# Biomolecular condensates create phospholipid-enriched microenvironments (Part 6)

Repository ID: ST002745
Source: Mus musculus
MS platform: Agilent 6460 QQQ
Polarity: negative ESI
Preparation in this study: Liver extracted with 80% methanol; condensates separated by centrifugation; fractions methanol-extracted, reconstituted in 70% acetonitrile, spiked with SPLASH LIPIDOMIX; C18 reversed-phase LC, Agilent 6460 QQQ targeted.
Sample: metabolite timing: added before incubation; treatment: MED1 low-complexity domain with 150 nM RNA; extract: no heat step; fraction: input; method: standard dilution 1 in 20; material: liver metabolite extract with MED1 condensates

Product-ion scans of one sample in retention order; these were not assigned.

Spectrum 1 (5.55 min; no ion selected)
255.200;999

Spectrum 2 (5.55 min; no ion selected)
255.200;999

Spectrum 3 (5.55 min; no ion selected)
288.290;999

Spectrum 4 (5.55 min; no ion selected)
241.200;999

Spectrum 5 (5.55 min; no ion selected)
241.000;999

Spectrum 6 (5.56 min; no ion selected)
255.200;999

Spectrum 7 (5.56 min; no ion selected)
255.200;999

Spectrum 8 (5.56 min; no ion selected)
255.200;999

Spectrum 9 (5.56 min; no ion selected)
255.200;999

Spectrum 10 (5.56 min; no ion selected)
288.290;999

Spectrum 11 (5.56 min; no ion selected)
241.200;999

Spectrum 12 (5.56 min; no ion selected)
241.000;999

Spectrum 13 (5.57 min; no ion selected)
255.200;999

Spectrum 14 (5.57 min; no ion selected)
255.200;999

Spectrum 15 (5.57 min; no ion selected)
255.200;999

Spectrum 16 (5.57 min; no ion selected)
255.200;999

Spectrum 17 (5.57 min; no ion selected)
288.290;999

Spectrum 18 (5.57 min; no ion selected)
241.200;999

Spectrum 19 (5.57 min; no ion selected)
241.000;999

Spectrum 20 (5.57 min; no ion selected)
255.200;999

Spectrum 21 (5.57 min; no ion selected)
255.200;999

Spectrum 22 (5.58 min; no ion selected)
255.200;999

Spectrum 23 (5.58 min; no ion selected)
255.200;999

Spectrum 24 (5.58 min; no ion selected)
288.290;999

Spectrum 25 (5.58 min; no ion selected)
241.200;999

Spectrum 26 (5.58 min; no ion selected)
241.000;999

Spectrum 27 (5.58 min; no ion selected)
255.200;999

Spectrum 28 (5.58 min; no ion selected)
255.200;999

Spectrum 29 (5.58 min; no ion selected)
255.200;999

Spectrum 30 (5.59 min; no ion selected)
255.200;999

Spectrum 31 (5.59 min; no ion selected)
288.290;999

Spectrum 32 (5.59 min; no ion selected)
241.200;999

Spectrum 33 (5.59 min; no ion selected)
241.000;999

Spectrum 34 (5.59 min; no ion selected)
255.200;999

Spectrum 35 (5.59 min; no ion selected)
255.200;999

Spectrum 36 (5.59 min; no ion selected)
255.200;999

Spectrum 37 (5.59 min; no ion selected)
255.200;999

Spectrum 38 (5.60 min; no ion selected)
288.290;999

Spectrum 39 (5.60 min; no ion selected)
241.200;999

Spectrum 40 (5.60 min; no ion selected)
241.000;999

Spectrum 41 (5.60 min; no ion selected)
255.200;999

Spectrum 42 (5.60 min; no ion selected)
255.200;999

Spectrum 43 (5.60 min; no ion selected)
255.200;999

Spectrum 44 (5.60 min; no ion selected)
255.200;999

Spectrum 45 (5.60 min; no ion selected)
288.290;999

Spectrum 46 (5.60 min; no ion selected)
241.200;999

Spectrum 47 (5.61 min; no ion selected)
241.000;999

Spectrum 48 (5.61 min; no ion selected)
255.200;999

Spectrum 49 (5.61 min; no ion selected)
255.200;999

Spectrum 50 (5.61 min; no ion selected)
255.200;999

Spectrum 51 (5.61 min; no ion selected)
255.200;999

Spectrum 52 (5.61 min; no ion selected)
288.290;999

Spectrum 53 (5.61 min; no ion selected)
241.200;999

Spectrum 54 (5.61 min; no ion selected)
241.000;999

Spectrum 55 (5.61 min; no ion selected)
255.200;999

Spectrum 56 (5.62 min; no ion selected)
255.200;999

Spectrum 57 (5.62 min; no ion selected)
255.200;999

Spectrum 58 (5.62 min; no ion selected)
255.200;999

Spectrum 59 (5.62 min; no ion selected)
288.290;999

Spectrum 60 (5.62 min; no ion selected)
241.200;999
